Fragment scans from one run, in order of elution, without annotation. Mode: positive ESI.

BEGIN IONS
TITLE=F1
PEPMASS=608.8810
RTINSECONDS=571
135.002 102
158.968 238
165.157 81
200.950 999
200.998 86
226.949 312
229.981 90
249.101 88
268.934 74
301.205 85
310.936 109
326.306 104
336.928 222
362.926 79
378.898 78
511.871 79
606.433 86
608.881 101
END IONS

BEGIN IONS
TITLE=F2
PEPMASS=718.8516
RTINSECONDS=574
158.966 389
174.944 154
195.107 200
200.960 278
226.953 999
243.941 219
253.862 157
294.942 197
309.977 157
310.934 379
314.888 170
336.932 154
378.921 324
379.913 407
431.914 191
446.326 157
651.036 173
668.879 194
END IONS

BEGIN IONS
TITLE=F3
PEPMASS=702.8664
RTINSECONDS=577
158.963 137
200.954 39
226.952 999
227.955 58
235.135 43
294.935 220
297.986 41
306.173 51
351.257 43
362.929 392
363.929 40
364.940 50
430.872 40
430.912 82
498.912 39
566.909 44
638.891 46
700.484 49
END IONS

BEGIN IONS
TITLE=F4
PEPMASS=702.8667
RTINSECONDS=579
158.963 138
226.953 999
227.956 92
239.972 43
257.091 47
294.943 126
294.981 45
297.169 47
362.930 231
369.878 46
387.256 46
430.835 51
430.907 109
456.326 48
469.419 47
498.898 46
556.866 46
581.440 60
END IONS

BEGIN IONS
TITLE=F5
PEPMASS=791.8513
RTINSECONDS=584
158.966 240
184.072 256
226.949 999
294.948 260
336.936 216
362.922 356
364.928 232
379.933 240
411.164 256
430.904 536
454.865 264
472.900 264
541.898 276
570.835 232
588.236 216
608.693 220
659.181 216
660.810 212
END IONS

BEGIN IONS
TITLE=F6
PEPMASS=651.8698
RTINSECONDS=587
107.964 245
139.952 136
158.965 185
200.961 146
226.952 999
228.960 154
234.132 149
242.943 230
243.944 227
244.990 164
249.156 143
310.917 143
310.952 154
336.945 151
362.925 224
378.915 141
392.100 136
449.178 123
END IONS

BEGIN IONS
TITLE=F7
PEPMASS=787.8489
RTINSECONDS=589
90.980 210
128.155 228
200.955 292
226.952 999
265.959 587
355.930 213
362.934 408
378.912 344
404.920 329
429.262 232
430.915 475
446.896 355
447.905 415
449.894 251
514.893 318
515.888 232
515.956 258
599.871 213
END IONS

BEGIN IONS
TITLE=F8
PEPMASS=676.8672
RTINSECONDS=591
135.111 152
158.965 293
173.076 120
198.016 162
200.951 999
226.953 188
294.941 120
322.882 164
336.926 891
337.118 171
362.927 211
393.315 138
430.916 138
446.896 166
472.921 129
514.896 134
540.889 122
673.445 124
END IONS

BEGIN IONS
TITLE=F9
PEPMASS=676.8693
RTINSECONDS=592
158.967 188
200.955 529
226.954 625
243.948 183
265.959 271
294.941 172
336.926 999
338.105 188
362.921 252
401.930 235
404.914 741
447.893 340
469.915 163
472.906 249
480.771 172
518.900 191
540.892 421
673.499 166
END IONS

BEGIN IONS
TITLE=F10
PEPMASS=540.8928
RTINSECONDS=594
129.991 102
132.987 102
158.963 188
178.856 92
200.954 999
226.953 282
247.171 105
268.941 109
269.862 94
336.931 224
339.114 107
342.280 86
362.933 84
385.189 105
393.139 96
404.190 84
406.895 107
436.491 111
END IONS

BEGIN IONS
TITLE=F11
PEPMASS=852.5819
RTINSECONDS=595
159.003 254
227.005 542
243.996 148
295.008 145
311.009 198
311.110 156
312.031 164
363.010 151
379.013 159
431.020 248
447.020 166
516.023 185
567.004 148
784.779 999
785.781 534
786.882 151
806.784 159
807.764 204
END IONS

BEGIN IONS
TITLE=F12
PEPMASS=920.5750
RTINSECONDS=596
159.004 124
216.978 111
227.001 216
229.014 115
328.089 109
380.010 136
431.017 122
448.008 164
493.034 122
583.006 193
584.009 111
651.033 164
763.046 191
784.782 999
784.953 107
785.783 575
786.784 103
866.498 126
END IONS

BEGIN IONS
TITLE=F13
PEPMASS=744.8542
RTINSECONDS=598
158.966 161
200.953 212
226.952 531
266.969 193
268.953 168
270.975 161
294.937 161
336.936 544
404.921 338
430.920 262
465.218 180
472.907 999
521.284 193
540.888 272
608.878 275
634.899 190
650.862 161
726.865 161
END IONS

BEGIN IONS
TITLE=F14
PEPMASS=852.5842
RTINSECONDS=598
158.965 186
226.955 251
243.946 170
290.179 209
295.937 180
362.926 470
430.922 320
446.898 343
447.909 278
467.771 196
498.906 193
508.922 173
512.935 186
584.898 193
598.821 189
629.063 189
784.596 999
785.617 242
END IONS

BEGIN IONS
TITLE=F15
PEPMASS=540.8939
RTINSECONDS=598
90.973 270
129.982 263
135.006 177
137.090 123
158.966 275
173.076 147
200.954 999
201.961 115
202.957 118
223.096 115
226.951 270
227.950 101
242.923 120
268.940 120
303.170 118
336.928 140
378.918 135
539.364 145
END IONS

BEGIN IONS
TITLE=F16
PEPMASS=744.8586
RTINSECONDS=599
158.965 164
184.070 196
200.953 375
226.952 448
265.969 419
270.987 144
336.931 999
375.932 141
380.965 141
381.317 179
382.305 196
404.916 334
430.924 182
469.287 146
514.899 149
560.848 146
582.887 158
587.846 158
END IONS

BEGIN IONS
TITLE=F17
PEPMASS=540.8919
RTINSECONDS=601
132.967 131
158.966 399
159.967 148
163.956 165
198.956 126
200.951 999
226.953 310
239.917 121
242.922 121
243.950 128
252.874 123
265.965 152
293.155 138
299.004 143
336.930 133
337.182 206
407.273 143
504.364 131
END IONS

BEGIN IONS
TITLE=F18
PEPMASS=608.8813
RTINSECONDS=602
158.967 289
199.988 150
200.952 999
226.953 441
227.958 127
242.934 127
243.938 129
265.961 174
266.983 122
336.926 520
337.933 178
338.978 162
362.924 127
404.913 195
430.907 162
443.182 120
448.953 120
472.907 300
END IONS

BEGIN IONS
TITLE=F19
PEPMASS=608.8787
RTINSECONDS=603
158.962 150
200.954 999
201.951 161
226.949 886
227.950 178
232.903 144
265.964 325
269.941 150
336.929 999
337.833 178
339.030 172
367.222 161
404.910 426
430.912 155
448.899 152
472.898 265
511.941 245
607.318 169
END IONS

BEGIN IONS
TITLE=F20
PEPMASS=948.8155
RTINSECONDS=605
226.953 999
242.923 237
297.291 156
362.927 211
471.321 147
537.983 139
588.542 147
608.866 205
676.832 136
676.871 159
694.849 136
726.768 156
741.862 144
744.859 191
746.880 144
770.903 159
812.864 208
867.765 150
END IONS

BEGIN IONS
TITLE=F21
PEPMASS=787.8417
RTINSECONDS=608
158.974 270
200.950 217
226.951 999
243.945 302
294.935 453
295.948 184
362.922 342
378.930 296
379.913 542
446.891 177
514.884 434
528.951 177
540.891 256
606.437 187
663.868 177
674.685 230
784.582 312
785.627 194
END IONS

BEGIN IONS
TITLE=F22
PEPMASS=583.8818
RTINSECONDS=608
158.964 570
164.920 186
200.949 179
226.949 999
239.968 189
242.928 154
243.941 240
244.936 154
253.053 150
265.954 150
281.135 154
284.939 163
285.114 141
336.928 189
362.156 166
514.329 144
580.382 189
581.380 173
END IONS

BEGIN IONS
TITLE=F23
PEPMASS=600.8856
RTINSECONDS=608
90.976 119
123.945 110
158.962 239
175.033 135
226.951 999
235.128 129
243.946 110
326.908 131
362.923 216
363.916 126
397.226 113
398.225 140
430.914 230
431.920 161
498.912 211
566.887 172
566.895 122
592.808 147
END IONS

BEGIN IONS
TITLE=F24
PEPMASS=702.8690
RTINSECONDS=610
158.965 84
216.923 34
226.954 999
228.962 43
294.939 210
321.041 52
327.896 41
362.929 343
363.918 33
401.315 36
430.913 185
431.932 35
432.928 33
447.909 36
591.048 36
612.903 34
620.856 35
623.229 37
END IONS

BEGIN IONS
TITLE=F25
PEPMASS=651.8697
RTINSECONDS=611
107.971 149
137.057 138
158.964 406
174.954 165
226.954 999
242.925 227
243.943 246
294.941 173
310.082 152
362.924 181
392.935 141
451.162 173
458.863 198
569.295 146
574.841 149
583.266 152
598.893 149
649.439 144
END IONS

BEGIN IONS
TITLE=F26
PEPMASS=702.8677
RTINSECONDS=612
158.963 179
226.951 999
227.952 38
228.950 91
294.937 116
327.120 44
362.924 360
363.937 44
364.940 40
429.909 38
430.916 147
439.193 40
498.885 44
502.892 39
566.872 64
608.876 47
647.038 42
661.895 38
END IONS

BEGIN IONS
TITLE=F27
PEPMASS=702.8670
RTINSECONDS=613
140.961 36
158.965 156
184.073 34
195.112 33
198.953 38
216.779 36
226.953 999
263.121 31
294.937 96
304.194 30
336.926 51
361.861 34
362.925 276
364.938 30
430.920 119
498.901 66
566.891 35
602.408 34
END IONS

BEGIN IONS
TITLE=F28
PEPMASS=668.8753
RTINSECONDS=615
158.960 190
226.951 999
227.955 135
259.912 132
294.943 215
362.926 356
380.939 181
393.308 121
430.911 273
431.922 138
432.947 144
472.911 175
498.893 230
499.871 166
566.880 207
613.846 132
634.851 261
666.639 152
END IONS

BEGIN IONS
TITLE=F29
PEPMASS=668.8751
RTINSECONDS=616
158.964 106
226.949 999
228.958 94
261.128 92
311.020 92
336.929 79
337.140 94
362.927 226
397.010 109
400.922 79
430.912 450
465.238 98
472.897 111
535.293 100
565.324 98
566.885 81
602.483 83
666.642 87
END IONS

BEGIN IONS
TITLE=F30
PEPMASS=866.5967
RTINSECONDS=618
158.981 103
226.973 115
271.006 125
289.303 97
381.337 96
402.178 108
428.932 91
472.949 145
482.466 94
498.948 99
528.060 96
529.932 110
609.939 110
735.995 106
798.688 999
799.695 352
800.709 193
801.699 121
END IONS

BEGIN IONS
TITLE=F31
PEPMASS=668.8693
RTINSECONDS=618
158.976 314
200.978 168
226.977 999
227.982 168
265.981 117
296.897 122
311.964 133
327.090 124
336.963 117
362.961 347
369.243 117
404.953 183
430.961 210
461.993 133
524.899 148
566.947 166
566.986 126
634.944 228
END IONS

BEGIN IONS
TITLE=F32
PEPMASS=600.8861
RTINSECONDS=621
90.976 117
135.008 153
158.963 262
200.951 236
204.047 126
226.951 999
227.949 122
228.951 119
244.968 150
265.977 138
294.951 134
349.190 126
362.987 126
430.917 532
430.964 134
437.175 124
462.879 157
498.902 153
END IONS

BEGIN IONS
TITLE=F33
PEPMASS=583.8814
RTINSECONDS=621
107.972 130
129.991 163
132.988 157
158.965 364
175.956 168
200.955 130
219.092 133
226.954 999
243.940 163
263.096 139
265.963 127
269.138 186
343.217 124
381.306 168
395.904 127
402.049 165
578.435 148
581.397 139
END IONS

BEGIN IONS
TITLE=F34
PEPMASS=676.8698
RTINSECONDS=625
129.990 166
158.961 253
172.033 152
200.951 188
226.953 354
242.930 149
317.108 168
333.957 146
336.929 707
342.154 180
401.934 163
404.915 999
430.907 239
469.919 244
472.904 227
474.968 154
515.892 171
633.306 163
END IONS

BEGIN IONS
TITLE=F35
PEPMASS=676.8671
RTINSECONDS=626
129.989 165
158.965 165
200.957 177
226.951 409
242.923 235
243.938 171
268.968 189
279.168 202
336.926 999
362.932 189
378.917 165
401.942 177
404.916 675
420.893 189
443.138 180
447.911 183
472.905 516
673.278 174
END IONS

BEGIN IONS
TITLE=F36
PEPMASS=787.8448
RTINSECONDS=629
226.950 999
270.980 184
311.926 175
325.067 175
362.923 617
362.969 175
378.998 171
379.913 274
383.884 175
393.295 171
401.930 169
406.973 220
430.905 331
430.937 259
447.900 283
465.173 171
466.251 187
570.906 178
END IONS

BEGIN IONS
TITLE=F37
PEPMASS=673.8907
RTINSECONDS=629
129.985 203
158.960 219
173.076 227
191.021 207
200.951 999
226.953 549
265.962 382
266.956 211
268.926 223
331.296 199
332.914 215
336.923 736
430.279 207
436.955 247
446.887 211
447.893 199
473.356 219
584.890 223
END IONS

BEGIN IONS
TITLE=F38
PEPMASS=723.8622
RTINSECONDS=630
158.965 281
216.922 183
226.953 999
227.945 169
243.952 200
245.946 207
326.897 264
336.925 169
337.934 180
363.926 176
404.911 474
404.970 180
409.081 173
437.196 190
440.947 200
498.885 352
540.892 247
676.862 196
END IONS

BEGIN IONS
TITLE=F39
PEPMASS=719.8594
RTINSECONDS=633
158.966 111
158.986 147
226.952 999
228.959 107
243.941 272
244.917 107
269.996 137
294.934 175
311.931 131
336.922 171
362.920 195
378.902 139
379.907 137
401.939 163
430.907 210
469.947 113
489.057 117
716.690 111
END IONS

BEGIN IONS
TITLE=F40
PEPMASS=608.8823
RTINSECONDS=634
106.950 200
123.890 160
135.000 166
197.082 160
200.953 885
226.951 828
235.104 163
242.943 194
265.961 166
336.928 999
363.934 154
391.905 168
404.923 694
440.893 157
472.902 194
514.908 157
547.432 154
607.380 208
END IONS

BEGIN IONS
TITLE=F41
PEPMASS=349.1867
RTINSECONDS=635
168.001 104
230.059 61
259.123 120
263.101 109
279.157 128
289.130 130
293.058 66
330.212 125
349.183 999
END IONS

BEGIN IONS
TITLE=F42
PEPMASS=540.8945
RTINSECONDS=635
129.985 199
135.007 175
158.963 324
163.072 146
176.037 149
197.980 125
200.952 999
201.954 207
221.964 138
226.948 218
242.945 144
243.952 141
265.960 125
266.960 128
269.003 125
339.161 144
349.315 133
538.595 202
END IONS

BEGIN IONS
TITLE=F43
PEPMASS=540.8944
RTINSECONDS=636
90.974 158
129.988 111
132.990 121
158.962 200
200.955 999
200.986 113
205.083 113
226.955 212
227.958 126
238.123 123
243.944 138
252.871 113
269.866 118
378.903 133
415.281 145
448.963 111
538.578 175
538.632 113
END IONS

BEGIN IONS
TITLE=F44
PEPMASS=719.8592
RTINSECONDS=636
132.994 163
152.156 154
158.964 202
174.955 154
176.977 160
226.954 999
227.949 166
242.921 163
264.920 171
294.939 334
362.921 289
366.076 171
379.919 146
430.914 233
451.057 163
453.194 163
469.927 168
498.886 166
END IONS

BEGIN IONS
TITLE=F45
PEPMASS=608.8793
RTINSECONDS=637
125.031 135
129.995 162
158.962 232
200.954 555
201.954 145
226.952 592
265.959 399
268.957 143
294.940 135
333.970 180
336.926 999
378.910 156
404.915 417
405.910 145
447.900 159
464.527 162
473.812 127
579.898 175
END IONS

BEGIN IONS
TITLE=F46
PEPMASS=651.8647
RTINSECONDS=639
129.988 198
158.965 461
191.032 172
200.956 286
206.158 242
226.953 999
227.959 380
243.935 501
265.962 262
309.166 172
311.006 225
311.926 205
362.935 262
379.915 182
433.894 172
517.304 192
608.767 195
616.441 175
END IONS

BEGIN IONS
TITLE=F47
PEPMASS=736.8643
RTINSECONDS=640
158.965 256
218.923 119
226.952 999
227.951 106
294.946 155
299.078 136
362.925 354
364.944 111
378.891 113
430.913 287
460.111 100
464.887 136
473.128 109
498.906 253
566.895 126
603.027 94
702.871 172
720.776 106
END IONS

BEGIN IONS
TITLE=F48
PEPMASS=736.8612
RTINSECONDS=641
158.964 194
164.113 133
176.941 210
201.959 133
216.924 133
226.952 999
329.246 171
362.929 322
430.914 309
447.897 192
498.900 442
530.866 181
566.892 307
599.868 133
652.856 161
671.554 143
703.869 176
733.444 184
END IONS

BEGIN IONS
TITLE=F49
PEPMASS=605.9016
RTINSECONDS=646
153.053 172
158.966 301
197.973 326
198.006 166
199.853 154
200.953 999
226.952 430
243.947 163
265.967 363
285.925 154
294.943 203
336.925 301
352.904 181
366.891 169
378.901 181
394.286 212
430.917 184
544.860 175
END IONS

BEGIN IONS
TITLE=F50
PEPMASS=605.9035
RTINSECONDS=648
129.988 166
158.964 186
175.000 145
197.984 258
200.953 999
226.950 342
264.218 135
264.920 94
265.962 594
266.968 94
284.299 96
335.187 98
336.938 98
362.929 156
393.303 113
409.301 102
451.286 106
468.204 111
END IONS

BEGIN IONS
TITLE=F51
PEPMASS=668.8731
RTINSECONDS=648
150.130 146
158.964 461
159.964 115
226.952 999
309.148 124
326.902 115
362.927 440
430.923 797
431.918 137
451.150 111
464.881 148
496.724 124
498.897 266
503.016 113
566.885 170
572.887 115
630.372 111
667.090 113
END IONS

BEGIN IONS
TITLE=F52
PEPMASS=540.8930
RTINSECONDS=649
131.991 116
135.009 104
136.009 127
158.965 143
159.002 136
188.979 106
200.954 999
226.951 562
229.967 172
257.129 100
285.966 100
310.931 129
336.922 111
393.950 104
437.945 111
498.367 116
502.984 177
539.358 106
END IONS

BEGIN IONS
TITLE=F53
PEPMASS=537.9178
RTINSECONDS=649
129.053 170
129.989 386
130.996 138
135.003 170
158.963 308
197.975 266
200.953 999
200.981 135
226.959 239
228.948 147
254.284 135
265.963 407
268.971 218
269.066 147
286.117 155
299.083 180
501.718 144
535.323 155
END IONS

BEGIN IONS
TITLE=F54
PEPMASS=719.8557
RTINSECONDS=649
120.988 187
129.993 171
158.969 351
174.937 183
200.954 228
226.953 999
242.927 326
243.940 389
294.943 187
336.929 310
352.179 202
362.930 278
378.917 218
379.915 319
380.926 161
430.927 199
446.906 174
498.911 225
END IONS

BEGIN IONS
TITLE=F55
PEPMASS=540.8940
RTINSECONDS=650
129.985 466
135.005 229
140.962 245
158.965 276
159.972 209
189.089 217
200.955 999
211.095 209
224.066 209
226.954 671
227.946 209
265.971 213
286.322 249
300.065 225
323.031 237
336.924 209
383.887 280
538.580 229
END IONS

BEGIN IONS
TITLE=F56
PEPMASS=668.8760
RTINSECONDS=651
152.173 207
158.964 276
226.954 999
265.968 155
266.962 170
294.933 291
329.965 173
362.929 648
363.931 259
395.889 161
430.917 855
431.918 181
465.234 213
469.330 153
566.882 279
567.899 158
634.876 213
667.318 219
END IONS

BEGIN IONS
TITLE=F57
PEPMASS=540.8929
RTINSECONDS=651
129.987 106
130.992 189
135.003 99
158.962 242
178.054 127
197.975 104
200.953 999
200.986 97
226.952 305
244.990 122
265.968 217
267.108 129
268.310 113
278.029 97
315.903 141
487.327 127
502.495 99
538.587 155
END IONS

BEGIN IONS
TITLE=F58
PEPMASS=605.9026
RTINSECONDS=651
129.987 520
158.968 269
199.980 158
200.951 999
226.952 401
228.957 130
265.964 412
336.927 327
343.222 149
362.923 144
420.869 177
430.913 163
447.902 133
465.225 125
476.899 149
539.271 127
549.351 149
603.556 138
END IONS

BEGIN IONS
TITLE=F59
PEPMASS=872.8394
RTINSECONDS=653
158.967 118
211.064 114
226.952 999
294.965 114
336.928 118
362.931 120
371.125 109
401.927 109
430.924 153
566.884 223
598.886 131
608.881 120
668.835 125
702.856 173
770.867 111
771.853 118
838.811 116
871.198 111
END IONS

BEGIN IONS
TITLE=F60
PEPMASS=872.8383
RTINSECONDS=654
129.984 154
158.966 228
226.953 999
255.982 148
362.931 260
430.923 360
461.058 185
472.902 151
490.870 177
498.897 294
505.117 137
556.018 157
566.889 425
634.865 140
669.875 148
770.844 320
771.845 205
792.922 148
END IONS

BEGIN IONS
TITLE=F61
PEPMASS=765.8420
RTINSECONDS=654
158.964 292
226.953 999
242.932 171
265.964 274
294.950 153
354.896 175
375.932 162
393.290 175
420.865 165
430.919 241
431.915 190
469.920 162
482.353 169
498.900 232
566.876 180
579.931 162
624.846 171
677.846 175
END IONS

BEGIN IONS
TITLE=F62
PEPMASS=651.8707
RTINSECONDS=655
158.965 318
175.954 233
179.110 178
200.959 222
221.974 168
226.954 999
242.924 168
243.938 428
271.973 229
289.176 168
298.922 195
329.257 188
362.927 448
380.111 171
399.974 202
518.942 188
629.416 212
649.417 175
END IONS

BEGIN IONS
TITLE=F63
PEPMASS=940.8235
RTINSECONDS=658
158.964 270
226.951 999
227.954 235
354.890 135
362.926 257
363.915 130
394.877 162
404.919 146
430.923 283
447.913 130
536.903 130
600.947 154
621.860 127
702.854 232
760.845 162
770.865 221
796.800 135
906.822 149
END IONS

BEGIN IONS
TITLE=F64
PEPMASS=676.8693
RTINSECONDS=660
158.968 249
200.952 447
226.953 644
294.943 133
336.922 999
337.931 166
349.260 130
362.927 268
372.873 135
404.917 424
437.865 142
440.961 140
469.928 156
472.900 223
515.888 149
540.898 263
545.540 130
608.388 135
END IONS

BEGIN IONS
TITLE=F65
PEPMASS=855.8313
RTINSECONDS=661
190.141 170
198.960 215
226.953 999
265.965 191
310.917 170
362.927 293
404.921 191
406.958 222
430.919 549
446.897 184
447.905 488
472.902 215
498.914 174
583.879 205
646.876 191
685.516 208
745.851 194
790.548 242
END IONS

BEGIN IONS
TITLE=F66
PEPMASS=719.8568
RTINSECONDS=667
133.003 179
200.954 409
226.952 999
243.942 391
265.964 196
311.918 240
333.956 196
336.931 209
352.893 196
362.931 189
380.900 285
402.940 175
404.924 175
430.905 309
447.895 223
472.904 213
487.928 185
498.904 223
END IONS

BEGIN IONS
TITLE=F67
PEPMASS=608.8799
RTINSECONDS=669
158.926 172
200.950 999
216.907 199
226.950 527
227.954 185
237.115 172
265.960 446
270.979 511
294.935 176
311.930 195
336.925 888
337.926 381
362.926 410
404.915 706
447.901 179
472.887 290
472.933 176
474.931 189
END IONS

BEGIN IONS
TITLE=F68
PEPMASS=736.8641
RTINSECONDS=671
158.964 372
159.962 170
226.953 999
265.961 172
320.272 154
362.931 641
363.942 154
379.905 143
394.314 143
430.915 698
469.950 135
498.904 205
566.898 183
567.883 151
570.850 143
634.886 571
702.770 148
702.852 197
END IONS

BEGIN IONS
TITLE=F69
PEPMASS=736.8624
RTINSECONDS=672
158.964 316
226.954 999
242.927 152
243.955 149
319.227 136
362.931 395
365.233 146
404.912 160
429.715 160
430.916 547
462.907 136
464.909 144
498.916 199
566.892 356
568.947 167
634.880 157
635.906 154
702.874 293
END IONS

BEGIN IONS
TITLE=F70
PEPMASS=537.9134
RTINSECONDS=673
129.986 211
132.983 136
158.968 252
197.982 116
200.953 999
221.971 113
226.952 297
242.930 138
260.203 143
265.956 196
298.923 131
333.216 131
369.888 116
370.876 116
401.944 126
470.353 161
471.264 131
535.176 108
END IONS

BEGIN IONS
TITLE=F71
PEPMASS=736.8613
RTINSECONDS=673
150.977 132
158.965 606
226.953 999
227.961 228
294.944 132
311.254 125
339.159 149
362.932 728
379.215 137
401.938 132
430.923 551
432.920 127
469.932 158
498.904 400
566.894 395
578.373 127
634.875 151
702.855 223
END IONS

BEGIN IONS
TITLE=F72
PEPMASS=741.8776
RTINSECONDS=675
83.004 101
129.996 105
158.965 205
200.958 149
226.954 999
228.954 106
235.129 105
264.936 99
265.965 486
336.930 139
379.921 103
404.900 225
404.930 139
443.934 126
447.917 163
469.934 134
491.914 122
608.885 97
END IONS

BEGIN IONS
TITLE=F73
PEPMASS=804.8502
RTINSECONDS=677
158.959 147
226.954 999
228.960 179
242.926 142
257.976 179
271.999 142
362.931 259
363.941 192
396.887 157
430.916 356
498.901 366
566.893 147
598.851 174
666.865 145
684.442 145
694.829 142
702.860 167
770.856 177
END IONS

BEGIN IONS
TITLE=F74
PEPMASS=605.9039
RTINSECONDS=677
47.928 156
128.954 147
129.986 196
158.965 167
197.978 153
200.953 999
226.953 549
235.129 162
236.168 144
265.962 534
266.916 153
283.300 196
294.947 141
328.895 185
336.927 427
503.874 182
570.865 162
573.354 185
END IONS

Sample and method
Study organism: Scleractinia
Instrument: maXis
Preparation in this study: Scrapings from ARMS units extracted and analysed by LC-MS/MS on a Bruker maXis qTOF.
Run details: material: ARMS unit scrapings; setting: coral reef with pH gradient, Papua New Guinea; method: maXis qTOF LC-MS
Data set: Papua New Guinea pH gradient ARMS
